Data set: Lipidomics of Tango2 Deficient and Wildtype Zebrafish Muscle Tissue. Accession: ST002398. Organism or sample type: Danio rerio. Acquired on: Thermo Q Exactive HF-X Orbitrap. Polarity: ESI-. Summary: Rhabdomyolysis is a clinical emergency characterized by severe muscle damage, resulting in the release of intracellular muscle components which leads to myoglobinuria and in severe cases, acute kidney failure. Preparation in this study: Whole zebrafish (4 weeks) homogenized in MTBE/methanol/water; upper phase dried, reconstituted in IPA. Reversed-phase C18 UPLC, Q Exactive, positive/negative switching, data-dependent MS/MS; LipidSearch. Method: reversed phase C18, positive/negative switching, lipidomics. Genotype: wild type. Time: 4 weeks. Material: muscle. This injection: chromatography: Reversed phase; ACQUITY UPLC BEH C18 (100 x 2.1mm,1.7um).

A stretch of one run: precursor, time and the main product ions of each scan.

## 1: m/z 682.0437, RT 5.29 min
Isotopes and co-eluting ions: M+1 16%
<pre>
60.926; 72
60.930; 73
142.024; 38
143.000; 32
143.011; 148
213.014; 324
239.011; 37
255.717; 35
301.705; 81
323.380; 36
425.835; 37
453.034; 999
650.060; 99
682.044; 677
</pre>

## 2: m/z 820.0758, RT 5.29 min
<pre>
60.929; 373
103.099; 109
303.234; 327
304.236; 194
485.912; 112
512.338; 136
701.982; 271
820.079; 999
</pre>

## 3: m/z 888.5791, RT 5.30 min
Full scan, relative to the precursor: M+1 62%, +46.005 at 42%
<pre>
65.044; 165
66.984; 164
78.958; 276
86.079; 172
203.182; 187
218.920; 999
290.916; 208
301.220; 809
347.261; 588
512.076; 199
546.366; 188
550.228; 182
660.776; 181
695.875; 206
</pre>

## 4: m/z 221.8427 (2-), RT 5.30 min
<pre>
127.869; 12
162.839; 346
176.836; 20
186.872; 8
202.886; 9
203.832; 23
204.883; 13
216.682; 17
216.709; 10
219.846; 7
221.842; 999
</pre>

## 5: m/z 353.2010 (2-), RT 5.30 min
<pre>
60.681; 31
60.761; 21
71.107; 23
77.724; 18
78.077; 21
79.956; 29
80.749; 20
82.451; 27
93.464; 21
96.959; 349
116.927; 27
146.938; 40
156.207; 20
164.189; 21
216.685; 196
266.987; 38
274.619; 20
301.704; 37
312.992; 42
332.994; 34
353.201; 999
</pre>

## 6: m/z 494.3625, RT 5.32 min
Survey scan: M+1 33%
<pre>
50.911; 23
65.937; 26
65.982; 22
78.958; 797
86.922; 26
128.071; 25
162.838; 61
164.836; 394
168.043; 309
202.888; 39
204.839; 45
215.996; 249
220.854; 103
222.850; 249
297.281; 170
301.701; 54
405.278; 198
423.290; 39
438.024; 24
456.134; 70
458.130; 176
494.363; 999
</pre>

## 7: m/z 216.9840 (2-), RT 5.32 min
<pre>
60.574; 73
61.987; 112
77.840; 71
125.872; 135
126.873; 81
127.869; 999
128.995; 76
133.045; 69
140.900; 99
145.026; 410
155.887; 122
156.894; 164
158.846; 172
159.859; 330
172.992; 799
176.996; 151
184.859; 188
188.998; 90
196.985; 109
197.004; 303
197.022; 79
219.026; 211
</pre>

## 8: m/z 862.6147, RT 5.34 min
<pre>
60.927; 500
60.929; 925
213.015; 818
554.817; 543
594.658; 572
612.362; 454
639.197; 494
701.472; 999
</pre>

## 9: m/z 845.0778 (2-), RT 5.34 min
<pre>
60.926; 217
60.929; 544
78.285; 196
81.744; 193
92.566; 187
94.284; 222
144.123; 198
170.040; 257
193.593; 197
215.227; 197
262.528; 175
329.248; 965
330.253; 999
381.803; 249
586.723; 200
653.039; 217
701.293; 260
845.073; 670
</pre>

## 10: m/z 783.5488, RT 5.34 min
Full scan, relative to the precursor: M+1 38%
<pre>
134.036; 84
218.980; 121
219.006; 273
269.249; 999
269.972; 86
452.227; 103
595.973; 96
697.558; 83
697.694; 84
783.549; 331
</pre>

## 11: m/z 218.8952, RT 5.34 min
<pre>
54.046; 38
61.058; 40
66.083; 35
129.866; 62
132.990; 63
142.898; 56
152.996; 58
154.992; 52
158.893; 64
160.842; 999
170.987; 120
174.990; 329
178.993; 189
179.009; 39
184.876; 81
190.992; 122
198.982; 139
198.999; 267
199.018; 67
201.835; 150
201.880; 44
207.125; 42
</pre>

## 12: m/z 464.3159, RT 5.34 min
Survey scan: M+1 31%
<pre>
78.958; 903
140.011; 488
152.996; 85
158.846; 777
160.842; 161
162.841; 45
196.038; 773
225.852; 49
267.270; 497
288.867; 45
308.899; 43
338.992; 59
403.264; 98
464.315; 999
</pre>

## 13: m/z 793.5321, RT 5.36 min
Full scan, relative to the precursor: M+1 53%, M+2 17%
<pre>
60.928; 49
96.960; 44
279.233; 999
281.249; 58
301.707; 43
513.292; 111
702.430; 28
793.531; 442
</pre>

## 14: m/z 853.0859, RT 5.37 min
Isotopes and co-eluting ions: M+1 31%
<pre>
60.926; 218
213.013; 218
279.231; 105
702.502; 154
853.095; 999
</pre>

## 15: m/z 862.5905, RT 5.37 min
<pre>
167.065; 195
207.171; 212
213.014; 306
216.254; 999
518.153; 200
645.437; 192
663.563; 313
</pre>

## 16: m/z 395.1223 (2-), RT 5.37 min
<pre>
59.031; 13
59.276; 13
60.787; 17
60.790; 23
125.873; 157
126.880; 531
127.869; 14
128.877; 22
157.862; 31
191.153; 13
214.662; 12
215.599; 13
215.619; 156
269.250; 15
286.992; 32
306.999; 15
314.986; 23
327.010; 15
335.002; 16
354.993; 38
374.993; 33
395.122; 999
</pre>

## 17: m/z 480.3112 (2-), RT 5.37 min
<pre>
60.785; 40
60.788; 62
78.958; 69
92.491; 33
125.872; 388
126.880; 181
140.012; 34
155.884; 60
157.863; 100
162.838; 45
168.891; 43
196.038; 106
215.611; 361
255.233; 39
283.265; 999
301.705; 51
407.123; 781
408.125; 34
440.991; 39
460.004; 42
461.003; 40
480.309; 69
</pre>

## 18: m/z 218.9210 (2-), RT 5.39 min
<pre>
60.927; 113
60.930; 62
127.869; 61
129.866; 73
132.990; 81
142.898; 61
154.992; 99
157.885; 59
159.893; 93
160.842; 999
170.987; 170
174.989; 375
175.038; 156
178.994; 254
179.009; 67
184.876; 109
190.992; 133
198.983; 244
198.999; 287
199.017; 59
201.834; 266
202.887; 90
</pre>

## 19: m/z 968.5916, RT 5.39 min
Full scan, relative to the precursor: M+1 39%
<pre>
218.138; 999
303.008; 240
453.009; 243
457.136; 319
550.094; 278
</pre>

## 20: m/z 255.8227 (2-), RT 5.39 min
<pre>
201.835; 22
219.845; 999
</pre>

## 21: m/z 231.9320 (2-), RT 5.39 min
<pre>
60.587; 115
84.938; 249
99.925; 989
100.933; 360
113.940; 103
115.920; 599
116.928; 545
127.870; 567
129.935; 323
142.944; 387
143.951; 600
144.923; 206
147.947; 162
157.931; 129
159.860; 170
175.941; 999
181.897; 168
186.934; 412
187.942; 644
204.886; 79
218.656; 331
218.925; 184
</pre>

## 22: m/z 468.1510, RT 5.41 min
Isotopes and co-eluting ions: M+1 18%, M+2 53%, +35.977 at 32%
<pre>
60.927; 22
60.930; 21
125.872; 429
126.880; 181
141.868; 46
155.883; 57
157.863; 95
162.839; 535
168.891; 52
395.122; 999
468.153; 24
</pre>

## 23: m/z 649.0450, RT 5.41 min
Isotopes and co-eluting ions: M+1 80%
<pre>
98.103; 12
106.117; 14
111.153; 14
147.100; 16
149.839; 14
162.838; 22
213.014; 36
219.061; 31
219.086; 55
347.013; 29
367.023; 28
434.028; 23
435.023; 202
446.948; 16
580.051; 34
629.038; 37
649.046; 999
</pre>

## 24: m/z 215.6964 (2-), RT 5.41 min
<pre>
60.576; 26
122.893; 20
125.872; 999
126.880; 64
128.995; 25
157.863; 262
166.991; 31
170.871; 34
194.987; 68
219.090; 57
</pre>

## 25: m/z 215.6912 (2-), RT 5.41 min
<pre>
60.794; 31
125.872; 999
126.880; 87
157.863; 273
166.992; 38
170.870; 46
182.860; 23
194.987; 88
195.005; 23
197.119; 20
</pre>

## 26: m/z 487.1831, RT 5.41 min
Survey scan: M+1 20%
<pre>
73.040; 574
125.872; 154
132.029; 70
143.885; 74
160.842; 103
173.058; 107
220.194; 66
225.907; 71
232.954; 73
259.107; 999
309.330; 66
414.166; 345
426.978; 80
487.185; 629
</pre>

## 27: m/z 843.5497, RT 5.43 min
<pre>
72.036; 159
95.930; 170
101.095; 172
218.108; 999
329.248; 954
610.380; 194
637.550; 184
670.222; 214
674.602; 209
843.545; 913
</pre>

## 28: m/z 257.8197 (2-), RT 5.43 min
<pre>
219.846; 440
221.842; 999
257.820; 28
</pre>

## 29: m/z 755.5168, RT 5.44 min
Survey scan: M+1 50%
<pre>
60.923; 43
60.928; 60
60.931; 47
61.046; 46
187.947; 40
228.243; 41
241.217; 999
280.037; 44
389.325; 40
513.287; 65
538.863; 42
539.791; 45
565.528; 52
566.028; 41
755.514; 469
</pre>

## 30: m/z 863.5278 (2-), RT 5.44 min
<pre>
137.414; 60
160.122; 60
180.251; 60
208.893; 68
215.035; 999
347.011; 64
367.009; 71
435.021; 128
590.740; 61
650.055; 87
719.525; 71
972.455; 66
</pre>

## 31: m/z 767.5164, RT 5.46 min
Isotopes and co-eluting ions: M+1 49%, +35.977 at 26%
<pre>
188.962; 32
215.154; 203
215.180; 212
253.218; 947
255.233; 52
286.795; 30
513.292; 104
767.516; 999
</pre>

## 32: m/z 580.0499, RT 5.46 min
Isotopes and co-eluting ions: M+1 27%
<pre>
170.093; 9
335.716; 8
367.035; 84
491.053; 14
559.033; 20
560.043; 15
580.050; 999
</pre>

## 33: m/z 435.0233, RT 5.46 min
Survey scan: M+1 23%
<pre>
152.996; 13
215.910; 46
215.937; 19
271.068; 6
290.988; 6
320.019; 6
327.006; 28
347.012; 20
367.019; 7
374.989; 7
395.006; 10
415.017; 18
435.023; 999
</pre>

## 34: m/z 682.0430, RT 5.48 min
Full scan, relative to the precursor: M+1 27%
<pre>
60.929; 107
127.870; 46
143.010; 210
213.015; 440
229.010; 74
239.012; 70
260.936; 44
301.708; 114
339.253; 41
430.511; 50
453.033; 999
467.670; 44
682.044; 521
</pre>

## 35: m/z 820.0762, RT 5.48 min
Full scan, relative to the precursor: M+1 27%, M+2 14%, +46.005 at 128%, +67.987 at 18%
<pre>
60.581; 181
62.678; 131
70.557; 166
70.589; 136
141.762; 139
161.649; 150
185.451; 141
218.917; 698
343.464; 146
440.206; 185
820.077; 999
</pre>

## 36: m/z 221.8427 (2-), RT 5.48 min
<pre>
60.934; 5
154.992; 9
161.894; 6
162.839; 93
176.837; 21
184.876; 9
186.873; 9
202.886; 7
203.832; 26
203.876; 9
204.884; 9
221.843; 999
</pre>

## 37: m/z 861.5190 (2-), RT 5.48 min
<pre>
143.635; 376
148.698; 378
193.724; 387
211.837; 445
279.230; 488
284.776; 446
301.659; 999
434.023; 659
793.536; 517
</pre>

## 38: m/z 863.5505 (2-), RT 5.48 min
<pre>
60.925; 999
60.985; 372
76.101; 390
77.824; 377
88.402; 418
169.432; 390
181.047; 366
184.015; 370
249.086; 384
435.021; 443
702.447; 673
</pre>

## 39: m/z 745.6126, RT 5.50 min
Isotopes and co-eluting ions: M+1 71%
<pre>
60.929; 747
100.951; 265
108.960; 276
121.073; 258
179.054; 267
216.829; 290
289.063; 301
301.706; 999
701.970; 674
</pre>

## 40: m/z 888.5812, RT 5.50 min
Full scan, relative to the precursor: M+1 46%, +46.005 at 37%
<pre>
78.958; 508
88.111; 474
167.849; 476
187.134; 494
198.974; 566
301.217; 999
347.260; 772
701.815; 720
721.302; 618
</pre>

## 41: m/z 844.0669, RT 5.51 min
<pre>
60.933; 839
60.936; 378
62.893; 328
101.040; 342
128.826; 314
161.986; 314
628.930; 345
672.087; 427
710.478; 999
844.067; 440
</pre>

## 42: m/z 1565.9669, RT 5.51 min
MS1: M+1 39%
<pre>
110.160; 158
138.135; 134
167.933; 170
217.289; 999
249.955; 180
272.297; 154
301.660; 192
456.999; 175
514.801; 173
555.306; 174
601.190; 163
839.234; 179
852.024; 192
</pre>

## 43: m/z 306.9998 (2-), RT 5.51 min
<pre>
50.139; 25
60.645; 46
61.144; 26
65.594; 24
70.099; 28
75.667; 28
77.194; 24
96.959; 83
109.545; 25
126.808; 25
152.827; 28
155.876; 27
169.529; 26
202.887; 28
205.068; 29
217.272; 201
218.988; 43
238.993; 54
240.990; 48
266.986; 138
286.991; 274
307.000; 999
</pre>

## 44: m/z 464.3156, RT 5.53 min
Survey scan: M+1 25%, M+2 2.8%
<pre>
60.927; 25
78.958; 804
122.001; 34
140.011; 569
152.996; 53
166.027; 22
196.038; 749
215.765; 18
215.795; 16
267.270; 489
267.300; 31
313.687; 20
403.263; 70
464.315; 999
</pre>

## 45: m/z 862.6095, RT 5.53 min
<pre>
60.929; 999
62.977; 483
132.994; 476
381.388; 625
411.136; 501
435.019; 773
465.263; 593
702.108; 829
738.616; 517
750.658; 626
</pre>

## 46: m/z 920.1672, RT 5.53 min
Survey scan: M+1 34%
<pre>
105.084; 422
269.042; 391
357.239; 431
378.750; 420
417.327; 415
702.326; 999
920.164; 946
</pre>

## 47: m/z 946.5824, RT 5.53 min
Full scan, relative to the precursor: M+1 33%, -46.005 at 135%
<pre>
65.988; 664
71.887; 547
87.864; 652
118.030; 607
166.949; 593
206.996; 625
672.516; 715
701.837; 999
713.327; 691
744.208; 688
843.299; 649
913.640; 699
</pre>

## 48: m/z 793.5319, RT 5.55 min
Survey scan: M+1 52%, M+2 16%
<pre>
60.928; 45
96.959; 43
144.988; 20
191.214; 20
279.233; 999
301.707; 37
513.290; 69
702.338; 30
793.532; 379
</pre>

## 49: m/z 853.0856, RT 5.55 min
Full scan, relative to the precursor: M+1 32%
<pre>
60.924; 99
60.929; 111
60.933; 155
97.094; 122
193.143; 100
213.013; 161
247.193; 100
260.119; 98
279.234; 219
280.238; 166
404.968; 105
421.515; 104
702.495; 181
853.096; 999
</pre>

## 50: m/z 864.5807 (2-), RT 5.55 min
<pre>
198.823; 396
218.981; 613
219.005; 999
347.254; 401
406.020; 513
406.089; 392
435.020; 445
436.026; 732
709.230; 424
</pre>

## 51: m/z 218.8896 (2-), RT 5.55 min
<pre>
60.798; 213
61.987; 139
127.869; 139
128.870; 140
129.867; 229
132.989; 204
154.992; 173
158.892; 131
160.841; 999
170.987; 275
171.004; 147
174.989; 659
175.037; 160
178.993; 545
184.876; 203
190.992; 164
198.981; 402
199.000; 559
201.836; 428
201.880; 159
215.542; 936
215.567; 153
</pre>

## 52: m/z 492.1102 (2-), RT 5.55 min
<pre>
56.623; 62
60.798; 123
73.620; 62
117.298; 56
160.841; 603
162.838; 450
184.876; 127
192.273; 60
202.843; 95
202.887; 146
215.544; 797
217.866; 86
220.854; 999
305.555; 63
322.283; 68
456.131; 602
478.014; 67
492.109; 216
</pre>

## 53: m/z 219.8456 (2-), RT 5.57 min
<pre>
129.867; 13
160.842; 68
184.876; 11
201.835; 14
201.880; 9
202.887; 14
218.145; 11
219.845; 999
</pre>

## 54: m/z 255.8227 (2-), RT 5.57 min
<pre>
215.536; 37
219.845; 999
</pre>

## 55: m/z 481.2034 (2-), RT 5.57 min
<pre>
60.881; 113
78.958; 119
79.149; 33
125.873; 50
133.065; 79
152.031; 34
152.995; 320
154.292; 32
211.077; 188
215.180; 445
227.108; 172
283.266; 100
284.267; 119
299.971; 47
408.123; 110
409.312; 66
420.988; 47
423.386; 93
440.993; 89
461.003; 168
463.418; 48
481.203; 999
</pre>

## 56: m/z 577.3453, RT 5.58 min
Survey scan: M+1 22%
<pre>
58.957; 54
66.014; 62
107.018; 71
112.945; 55
127.146; 65
136.829; 64
215.164; 999
277.124; 138
</pre>

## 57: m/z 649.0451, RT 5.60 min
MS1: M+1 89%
<pre>
139.817; 15
148.151; 14
213.015; 32
243.101; 14
367.020; 19
387.027; 18
435.023; 210
580.052; 26
629.039; 34
649.046; 999
</pre>

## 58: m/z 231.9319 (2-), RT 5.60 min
<pre>
60.779; 125
84.938; 239
99.925; 999
100.933; 385
113.941; 131
115.920; 631
116.927; 516
127.870; 674
129.935; 333
142.944; 357
143.951; 503
144.923; 322
147.946; 117
157.931; 164
159.860; 185
175.942; 936
181.897; 220
186.934; 508
187.942; 696
215.678; 232
215.704; 456
218.925; 146
</pre>

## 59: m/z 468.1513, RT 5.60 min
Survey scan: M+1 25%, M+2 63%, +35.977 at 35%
<pre>
60.930; 54
78.958; 88
125.873; 463
126.880; 187
140.011; 81
141.868; 26
142.016; 26
155.883; 27
157.863; 89
162.839; 260
168.892; 63
200.896; 28
306.787; 23
395.122; 999
</pre>

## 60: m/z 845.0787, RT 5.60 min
<pre>
91.103; 383
150.898; 460
329.249; 999
330.255; 700
513.130; 599
845.074; 922
</pre>
